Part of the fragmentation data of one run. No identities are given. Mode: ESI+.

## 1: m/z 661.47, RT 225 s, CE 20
**50-100%** 89.06	103.08	133.09
**15-50%** 177.12	147.11	191.13

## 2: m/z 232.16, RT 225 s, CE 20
**50-100%** 214.15
**15-50%** 196.14	107.09	93.07	215.15
**4-15%** 199.10	97.11

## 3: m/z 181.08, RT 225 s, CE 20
**50-100%** 181.08
**15-50%** 124.05

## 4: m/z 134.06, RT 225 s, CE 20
**50-100%** 134.07	106.07	86.10

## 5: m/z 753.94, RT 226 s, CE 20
**50-100%** 89.06	133.09
**15-50%** 103.08	147.11	87.05	191.13	177.12	101.06	87.08	159.14
**4-15%** 117.10	101.10	161.12	205.15	73.03	129.10	145.13	203.17	131.11

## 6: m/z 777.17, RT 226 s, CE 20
**50-100%** 89.06	133.09	103.08
**15-50%** 147.11	191.13	87.08	87.05	177.12	777.55	145.13	101.10	333.15	161.12	205.15	101.06	129.10

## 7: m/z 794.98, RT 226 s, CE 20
**50-100%** 89.06	133.09	333.15	103.08
**15-50%** 147.11	191.13	177.12	101.06	583.27	87.08	334.16	101.10	115.12	159.14	794.96	205.15	117.10	161.12	129.10	145.13

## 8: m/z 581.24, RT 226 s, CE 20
**50-100%** 581.25	295.11
**15-50%** 297.13	155.02	341.31
**4-15%** 253.10	296.12	537.25	522.24	538.26	565.32

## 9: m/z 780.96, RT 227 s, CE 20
**50-100%** 89.06	133.09	103.08	147.11
**15-50%** 191.13	87.08	333.15	177.12	115.12	145.13
**4-15%** 85.07	205.15	73.07	87.05	129.10	117.10	159.14	101.06	73.03

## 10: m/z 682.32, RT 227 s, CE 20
**50-100%** 89.06	133.09	663.46
**15-50%** 103.08	147.11	664.47	191.13	607.40	101.06	101.10	205.15	115.12	238.09
**4-15%** 145.13	333.15

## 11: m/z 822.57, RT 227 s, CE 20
**50-100%** 133.09	89.06	103.08	147.11
**15-50%** 191.13	177.12	117.10	87.08	131.11	87.05	145.13	159.14

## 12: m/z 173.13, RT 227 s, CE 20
**50-100%** 114.10	72.08
**15-50%** 93.07	135.09

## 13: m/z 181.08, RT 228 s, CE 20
**50-100%** 181.08
**15-50%** 124.05	138.07	96.06
**4-15%** 110.08	105.04

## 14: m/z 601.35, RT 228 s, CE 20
**50-100%** 341.31
**15-50%** 342.32	583.33
**4-15%** 584.34	155.02	339.30	333.15	601.34

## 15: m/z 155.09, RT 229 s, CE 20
**50-100%** 109.08	128.08
**15-50%** 100.08	82.07
**4-15%** 70.07

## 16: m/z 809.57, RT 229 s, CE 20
**50-100%** 89.06	133.09
**15-50%** 147.11	103.08	191.13	583.27	177.12	85.07	101.10	87.09	809.59	117.10	87.05	806.58	145.13	205.15	161.12
**4-15%** 129.10	184.08

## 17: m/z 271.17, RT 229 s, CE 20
**50-100%** 130.05	147.08

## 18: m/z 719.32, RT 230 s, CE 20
**50-100%** 89.06	133.09	103.08
**15-50%** 147.11	191.13	177.12	101.06	719.51	87.05	333.15
**4-15%** 87.08	117.10	101.10	159.14	161.12

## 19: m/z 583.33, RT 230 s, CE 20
**50-100%** 583.26
**15-50%** 581.25
**4-15%** 295.11	297.13	341.31	155.02
**0-4%** 253.10	583.33	296.12	537.26	538.27	565.32

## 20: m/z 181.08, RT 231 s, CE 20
**50-100%** 181.08
**15-50%** 124.06	138.07
**4-15%** 110.08	96.06	69.05	67.03	108.06	137.09	83.06	163.07
**0-4%** 135.07	113.04	105.04	122.06	139.07	123.05

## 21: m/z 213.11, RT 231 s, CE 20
**50-100%** 170.09	185.11

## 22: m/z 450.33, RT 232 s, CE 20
**50-100%** 337.28	414.31
**15-50%** 417.25	263.24	155.02	338.28	98.99	432.32	173.03	415.31
**4-15%** 339.30	339.28	419.27	418.25	95.09	450.33	245.23	181.08	76.04	413.26

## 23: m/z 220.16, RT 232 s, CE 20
**50-100%** 139.12
**15-50%** 185.12

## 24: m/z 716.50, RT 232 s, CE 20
**50-100%** 89.06	133.09	103.08
**15-50%** 147.11	191.13	177.12	101.06	101.10	205.15
**4-15%** 73.03	145.13	716.51	73.07	87.08	85.07

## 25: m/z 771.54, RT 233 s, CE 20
**50-100%** 89.06	133.09	103.08	147.11
**15-50%** 333.15	177.12	191.13	101.10	87.05	87.09	101.06	334.15	117.10	768.75
**4-15%** 293.21	145.13	115.12	159.14	85.07	771.55

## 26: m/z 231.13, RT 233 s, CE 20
**50-100%** 214.15
**15-50%** 93.07	69.07	85.03	97.10	135.09	199.11	215.15	79.06	153.10	83.09	91.06	125.10

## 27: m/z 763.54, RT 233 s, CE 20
**50-100%** 89.06	333.15	133.09
**15-50%** 103.08	147.11	191.13	177.12	101.10	129.10	131.11	87.05	159.14	763.14
**4-15%** 101.06	117.10	161.12	315.14	145.13

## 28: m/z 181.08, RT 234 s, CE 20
**50-100%** 181.08
**15-50%** 124.06	138.07
**4-15%** 110.08	69.05	96.06	137.09	108.06	122.06	163.07	67.03	135.07	113.04
**0-4%** 83.07	123.05	125.06	105.04

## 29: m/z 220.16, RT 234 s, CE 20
**50-100%** 139.12	203.13	185.12	121.11	69.07
**15-50%** 81.07	93.07

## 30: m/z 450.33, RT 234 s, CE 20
**50-100%** 337.28	414.31
**15-50%** 417.25	155.02	263.24	415.31	432.32	338.28	173.03
**4-15%** 81.07	245.23	433.32	339.28	98.99	95.09	181.08	339.30	418.25	450.33	419.27	109.11	163.15

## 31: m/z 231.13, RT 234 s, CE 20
**50-100%** 214.15
**15-50%** 85.03	196.14	199.10	107.09	69.07	135.08	93.07	97.11	125.10	79.06
**4-15%** 163.08

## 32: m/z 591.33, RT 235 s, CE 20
**50-100%** 181.08
**15-50%** 393.25	313.28
**4-15%** 394.25	155.02	182.08

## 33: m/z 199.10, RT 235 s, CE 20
**50-100%** 181.08	124.06

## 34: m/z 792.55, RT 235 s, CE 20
**50-100%** 333.15	89.06	103.08	133.09
**15-50%** 147.11	191.13	177.12	87.08	101.06	583.26	101.10	334.16	792.17	87.05	145.13
**4-15%** 115.12	129.10	792.35	159.14

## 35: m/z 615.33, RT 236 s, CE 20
**50-100%** 181.08
**15-50%** 337.28
**4-15%** 417.25	341.31	155.02	182.08	339.30	419.26	315.14	263.24

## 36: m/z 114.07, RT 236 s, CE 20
**50-100%** 70.07	114.07

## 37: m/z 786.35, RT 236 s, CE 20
**50-100%** 89.06	133.09
**15-50%** 103.08	147.11	784.60	184.08	786.61	191.13	101.06	117.10	333.15	177.12	101.10	145.13	115.12	205.15	73.03
**4-15%** 161.12	249.18	783.58	87.08	785.96

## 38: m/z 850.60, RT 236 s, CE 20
**50-100%** 89.06	103.08	133.09	575.51	147.11
**15-50%** 577.52	101.06	191.13	576.51	101.10	87.08	159.14	177.12	87.05	117.10

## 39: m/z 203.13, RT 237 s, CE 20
**50-100%** 69.07

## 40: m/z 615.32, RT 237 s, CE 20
**50-100%** 181.08
**4-15%** 337.28	182.08	417.25	341.31	339.29	419.26	155.02	263.24
**0-4%** 338.28	315.14	133.09

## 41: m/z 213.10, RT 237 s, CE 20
**50-100%** 170.09	185.11

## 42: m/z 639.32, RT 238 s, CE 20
**50-100%** 181.08
**15-50%** 361.28	89.06
**4-15%** 133.09	287.24	182.08	459.26	173.03	147.11	238.09

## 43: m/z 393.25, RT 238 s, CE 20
**50-100%** 181.08	155.02
**15-50%** 376.27	109.07	229.15	69.07	359.18	393.24

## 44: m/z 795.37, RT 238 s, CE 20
**50-100%** 89.06	133.09	103.08	583.27
**15-50%** 147.11	177.12	333.15	87.05	191.13	115.12	584.26	73.07	101.06	131.11	795.16	159.14	205.15	101.10	73.03	99.08	145.13	161.12

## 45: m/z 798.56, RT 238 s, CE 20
**50-100%** 89.06	133.09
**15-50%** 103.08	583.26	147.11	191.13	87.08	115.12	101.10	101.06	159.14	205.15	177.12	584.27	145.13	161.12
**4-15%** 361.28

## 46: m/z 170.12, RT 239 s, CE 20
**50-100%** 107.09	93.07	153.10

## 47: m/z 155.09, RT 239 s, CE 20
**50-100%** 109.08	128.08
**15-50%** 100.08	82.07	70.07

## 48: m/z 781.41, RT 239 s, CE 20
**50-100%** 89.06	341.31	583.33	133.09	601.34	103.08	147.11
**15-50%** 333.15	184.08	602.35	191.13	584.34	177.12	115.12	342.32	205.15	159.14	145.13	101.06	131.11	87.08	117.10

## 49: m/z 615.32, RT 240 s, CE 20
**50-100%** 181.08
**4-15%** 182.08	417.25	337.28	419.26
**0-4%** 339.30	155.02	263.24	89.06	615.32	435.26	341.31	338.29	418.25	583.33	315.14

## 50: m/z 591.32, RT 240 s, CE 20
**50-100%** 181.08
**4-15%** 393.25	313.28	182.08
**0-4%** 119.09	155.02	415.22	133.06	394.25

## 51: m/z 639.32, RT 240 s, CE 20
**50-100%** 181.08
**4-15%** 182.08	361.28	89.06	287.24	459.26	133.09	363.30
**0-4%** 603.30	103.08	441.25	147.11	173.03	362.29

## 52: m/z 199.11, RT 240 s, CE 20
**50-100%** 70.07	93.07
**15-50%** 124.05	153.11	181.08

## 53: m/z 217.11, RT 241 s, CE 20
**50-100%** 185.12	93.07	69.07	203.13	139.12

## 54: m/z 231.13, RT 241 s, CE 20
**50-100%** 214.15	199.10	93.07	135.09	85.03
**15-50%** 69.07	196.14	163.08	81.07	117.08	95.09	181.09	83.09

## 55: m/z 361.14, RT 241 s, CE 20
**50-100%** 181.08
**4-15%** 182.08
**0-4%** 155.11	137.10

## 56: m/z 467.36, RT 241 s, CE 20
**50-100%** 414.31
**15-50%** 432.32	450.33	181.08	415.31	433.32
**4-15%** 195.14	135.12	339.28	451.33	76.04

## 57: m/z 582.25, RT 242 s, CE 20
**50-100%** 582.25
**15-50%** 295.11	297.13	155.02	181.08
**4-15%** 341.31	133.06	565.32	538.26	537.26	296.12	421.28	253.10	523.24	522.23

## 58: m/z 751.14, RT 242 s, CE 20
**50-100%** 89.06	133.09	103.08
**15-50%** 147.11	177.12	191.13	205.15	87.08	101.10	101.06	87.05	181.08	313.28	301.12	117.10	145.13
**4-15%** 129.10	161.12	159.14	573.31	235.16	751.54

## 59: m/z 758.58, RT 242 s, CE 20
**50-100%** 758.58	184.08	89.06	133.09
**15-50%** 103.08	147.11	191.13	177.12
**4-15%** 87.08	101.06	101.10	181.08	117.10	161.12	115.12	205.15	756.55	159.14

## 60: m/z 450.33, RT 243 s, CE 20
**50-100%** 414.31
**15-50%** 432.32	415.31	337.28	181.08
**4-15%** 155.02	417.25	450.33	433.32	339.28	263.24	76.04	158.09	321.27	173.03	416.32
**0-4%** 98.99	338.28	418.25	95.09	340.28	215.19

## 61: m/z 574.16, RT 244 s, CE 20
**50-100%** 181.08
**4-15%** 182.08	333.15	313.28

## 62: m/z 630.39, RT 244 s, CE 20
**50-100%** 181.08	414.31
**15-50%** 450.33	432.32	415.31	451.33
**4-15%** 238.10	89.06	433.32	628.38	133.09	103.08

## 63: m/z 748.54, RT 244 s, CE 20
**50-100%** 89.06	133.09	103.08
**15-50%** 147.11	177.12	87.05	191.13	301.12	87.08
**4-15%** 101.10	748.53	117.10	101.06	235.16	315.14	73.03	115.12	159.14	181.08	85.07	249.17	131.11

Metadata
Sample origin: Homo sapiens
Mass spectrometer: Bruker Impact II QqTOF
Clinical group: compensated NAFLD-related cirrhosis
Material: serum
Method: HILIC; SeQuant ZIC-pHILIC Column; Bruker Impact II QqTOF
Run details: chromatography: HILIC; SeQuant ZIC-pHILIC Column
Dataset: Cirrhosis-related metabolomics study
Accession: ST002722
